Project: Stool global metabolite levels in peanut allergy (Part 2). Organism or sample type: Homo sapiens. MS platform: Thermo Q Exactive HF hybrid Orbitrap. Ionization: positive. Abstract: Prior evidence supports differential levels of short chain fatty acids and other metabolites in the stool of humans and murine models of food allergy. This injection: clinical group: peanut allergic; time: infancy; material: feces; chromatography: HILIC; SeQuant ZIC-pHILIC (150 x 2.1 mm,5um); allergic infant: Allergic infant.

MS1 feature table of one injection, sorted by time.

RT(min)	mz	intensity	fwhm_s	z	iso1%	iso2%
8.65	433.152	2.3e5	13	-	-	-
8.65	205.139	2.2e5	15	-	-	-
8.65	133.061	2.0e5	10	-	-	-
8.65	228.088	2.0e5	17	-	-	-
8.65	277.141	1.9e5	17	-	-	-
8.65	188.129	1.7e5	10	-	-	-
8.65	246.094	1.6e5	11	-	-	-
8.65	136.043	1.4e5	10	-	-	-
8.65	313.138	1.3e5	13	-	-	-
8.68	130.050	7.0e5	18	-	-	-
8.68	231.170	4.2e5	17	-	-	-
8.68	85.040	3.9e5	13	-	-	-
8.68	288.085	3.3e5	14	-	-	-
8.68	158.082	2.8e5	29	-	-	-
8.68	134.082	2.6e5	17	-	-	-
8.68	190.130	2.1e5	6	-	-	-
8.68	205.137	2.1e5	18	-	-	-
8.68	307.160	2.0e5	25	-	-	-
8.68	182.068	1.2e5	10	-	-	-
8.70	135.102	8.6e5	32	-	-	-
8.70	288.088	4.0e5	13	-	-	-
8.70	90.056	2.2e5	21	-	-	-
8.70	329.086	2.0e5	22	-	-	-
8.70	213.067	2.0e5	15	-	-	-
8.70	257.131	1.9e5	12	-	-	-
8.70	196.061	1.6e5	10	-	-	-
8.70	156.073	1.6e5	7	-	-	-
8.70	335.112	1.5e5	13	-	-	-
8.70	203.102	1.5e5	22	-	-	-
8.70	167.092	1.4e5	6	-	-	-
8.70	198.196	1.3e5	29	-	-	-
8.73	324.127	4.6e5	22	-	-	-
8.73	246.096	4.3e5	12	-	-	-
8.73	324.131	4.2e5	20	-	-	-
8.73	152.071	3.4e5	13	-	-	-
8.73	307.163	3.0e5	12	-	-	-
8.73	275.125	2.7e5	15	-	-	-
8.73	216.098	2.1e5	17	-	-	-
8.73	203.104	2.1e5	22	-	-	-
8.73	221.092	1.8e5	11	-	-	-
8.73	197.093	1.5e5	13	-	-	-
8.73	661.258	1.4e5	10	-	-	-
8.73	188.129	1.4e5	10	-	-	-
8.73	277.138	1.4e5	25	-	-	-
8.73	224.613	1.4e5	11	-	-	-
8.73	180.160	1.3e5	11	-	-	-
8.73	306.117	1.3e5	26	-	-	-
8.73	103.124	1.2e5	24	-	-	-
8.75	310.148	3.6e5	22	1	20	-
8.75	423.214	3.4e5	19	1	28	-
8.75	144.983	3.2e5	22	-	-	-
8.75	216.099	3.0e5	17	-	-	-
8.75	213.099	3.0e5	33	-	-	-
8.75	275.122	2.6e5	15	-	-	-
8.75	274.138	1.5e5	19	-	-	-
8.75	449.235	1.3e5	14	-	-	-
8.75	221.114	1.3e5	7	-	-	-
8.75	257.112	1.2e5	22	-	-	-
8.77	447.219	3.5e5	56	1	27	-
8.77	423.218	3.2e5	17	1	30	-
8.77	81.045	3.1e5	10	-	-	-
8.77	283.127	2.9e5	19	-	-	-
8.77	283.130	2.8e5	17	-	-	-
8.77	329.082	2.2e5	27	-	-	-
8.77	291.104	1.9e5	19	-	-	-
8.77	291.107	1.7e5	26	-	-	-
8.77	128.071	1.7e5	9	-	-	-
8.77	122.072	1.6e5	12	-	-	-
8.77	164.068	1.6e5	22	-	-	-
8.77	449.230	1.4e5	19	-	-	-
8.79	234.098	5.5e5	15	1	11	-
8.79	225.120	1.6e5	16	-	-	-
8.79	241.108	1.3e5	14	-	-	-
8.81	199.069	6.2e5	13	-	-	-
8.81	258.135	2.0e5	13	-	-	-
8.81	188.071	1.4e5	13	-	-	-
8.81	234.079	1.4e5	30	-	-	-
8.83	260.114	4.8e5	20	1	16	-
8.83	189.074	3.2e5	25	-	-	-
8.83	192.087	2.1e5	14	-	-	-
8.83	258.132	2.0e5	23	-	-	-
8.83	214.091	1.7e5	13	-	-	-
8.83	182.102	1.6e5	10	-	-	-
8.83	275.068	1.6e5	10	-	-	-
8.83	274.141	1.4e5	19	-	-	-
8.83	178.072	1.3e5	9	-	-	-
8.85	199.070	4.6e5	13	-	-	-
8.85	234.098	4.1e5	5	-	-	-
8.85	270.096	2.8e5	19	-	-	-
8.85	225.118	1.9e5	19	-	-	-
8.85	198.077	1.5e5	17	-	-	-
8.85	245.151	1.4e5	38	-	-	-
8.85	241.120	1.3e5	14	-	-	-
8.87	216.078	9.0e5	11	1	9	-
8.87	188.092	6.2e5	12	-	-	-
8.87	225.086	6.2e5	12	-	-	-
8.87	260.112	4.4e5	20	1	17	-
8.87	205.091	3.5e5	10	-	-	-
8.87	141.066	3.0e5	10	-	-	-
8.87	158.082	2.6e5	7	-	-	-
8.87	167.092	2.3e5	13	-	-	-
8.87	144.066	2.0e5	15	-	-	-
8.87	187.058	1.7e5	13	-	-	-
8.87	277.159	1.6e5	19	-	-	-
8.87	259.138	1.3e5	21	-	-	-
8.90	216.076	7.4e5	15	1	10	-
8.90	254.101	6.4e5	15	1	17	-
8.90	118.109	4.4e5	5	-	-	-
8.90	224.093	3.9e5	14	-	-	-
8.90	167.092	3.4e5	9	-	-	-
8.90	154.134	3.4e5	12	-	-	-
8.90	274.091	2.7e5	20	-	-	-
8.90	276.157	2.2e5	13	-	-	-
8.90	220.107	1.8e5	8	-	-	-
8.90	216.088	1.8e5	29	-	-	-
8.90	230.104	1.7e5	12	-	-	-
8.90	214.092	1.4e5	8	-	-	-
8.90	103.124	1.3e5	23	-	-	-
8.90	146.981	1.3e5	21	-	-	-
8.92	254.103	6.9e5	15	1	16	-
8.92	225.088	5.4e5	12	1	13	-
8.92	170.093	3.2e5	8	-	-	-
8.92	270.099	2.4e5	32	1	30	-
8.92	230.101	2.0e5	19	-	-	-
8.92	220.105	1.8e5	11	-	-	-
8.92	152.129	1.6e5	8	-	-	-
8.94	118.063	6.5e5	11	-	-	-
8.94	114.092	5.9e5	46	-	-	-
8.94	342.141	2.6e5	16	-	-	-
8.94	123.068	2.5e5	12	-	-	-
8.94	214.083	2.0e5	12	-	-	-
8.94	245.162	1.6e5	11	-	-	-
8.94	182.103	1.5e5	8	-	-	-
8.94	165.076	1.4e5	12	-	-	-
8.94	126.056	1.3e5	13	-	-	-
8.94	277.162	1.3e5	9	2	32	-
8.96	130.060	3.5e5	18	-	-	-
8.96	205.098	2.8e5	10	-	-	-
8.96	276.154	2.3e5	19	-	-	-
8.96	294.164	2.0e5	17	-	-	-
8.96	187.059	1.6e5	15	-	-	-
8.99	170.093	5.1e5	14	-	-	-
8.99	255.099	4.0e5	14	-	-	-
8.99	208.119	3.1e5	18	-	-	-
8.99	204.135	3.1e5	6	-	-	-
8.99	351.174	1.9e5	15	-	-	-
8.99	214.081	1.8e5	12	-	-	-
8.99	243.105	1.7e5	14	-	-	-
8.99	264.154	1.4e5	10	-	-	-
8.99	88.076	1.4e5	7	-	-	-
8.99	661.264	1.4e5	14	-	-	-
8.99	354.137	1.4e5	20	-	-	-
8.99	351.178	1.3e5	12	-	-	-
8.99	257.651	1.2e5	8	-	-	-
9.01	235.130	1.7e5	14	-	-	-
9.01	241.128	1.5e5	13	-	-	-
9.01	468.201	1.5e5	14	1	25	-
9.01	264.156	1.5e5	6	-	-	-
9.04	339.175	9.3e5	22	-	-	-
9.04	118.100	4.7e5	6	-	-	-
9.04	118.133	4.3e5	5	-	-	-
9.04	224.056	3.9e5	18	-	-	-
9.04	175.072	3.4e5	7	-	-	-
9.04	207.105	3.0e5	15	-	-	-
9.04	278.125	2.9e5	17	-	-	-
9.04	72.070	2.6e5	18	-	-	-
9.04	208.117	2.5e5	13	-	-	-
9.04	225.115	1.9e5	11	-	-	-
9.04	216.086	1.8e5	26	-	-	-
9.04	236.183	1.7e5	24	-	-	-
9.04	303.169	1.5e5	9	-	-	-
9.04	256.117	1.4e5	16	-	-	-
9.06	146.113	6.6e5	12	-	-	-
9.06	246.036	3.0e5	19	-	-	-
9.06	169.098	2.9e5	9	-	-	-
9.06	341.136	2.3e5	15	-	-	-
9.06	296.097	2.2e5	29	-	-	-
9.06	253.092	1.4e5	21	-	-	-
9.06	107.878	1.2e5	16	-	-	-
9.08	339.178	8.5e5	25	1	21	-
9.08	185.065	5.8e5	14	-	-	-
9.08	130.113	4.4e5	17	-	-	-
9.08	250.076	3.4e5	13	-	-	-
9.08	117.783	3.4e5	19	3	19	-
9.08	118.391	3.0e5	19	-	-	-
9.08	162.056	2.4e5	21	-	-	-
9.08	177.095	1.9e5	11	-	-	-
9.08	367.152	1.9e5	15	-	-	-
9.08	118.070	1.9e5	18	-	-	-
9.08	308.133	1.7e5	9	-	-	-
9.08	118.179	1.5e5	15	-	-	-
9.08	118.056	1.4e5	18	-	-	-
9.08	280.084	1.4e5	10	-	-	-
9.11	96.227	1.5e5	8	-	-	-
9.13	117.782	7.7e5	11	3	22	-
9.13	250.073	4.8e5	9	-	-	-
9.13	224.054	3.8e5	18	-	-	-
9.13	341.133	3.1e5	11	-	-	-
9.13	148.060	2.5e5	7	-	-	-
9.13	77.092	2.5e5	16	-	-	-
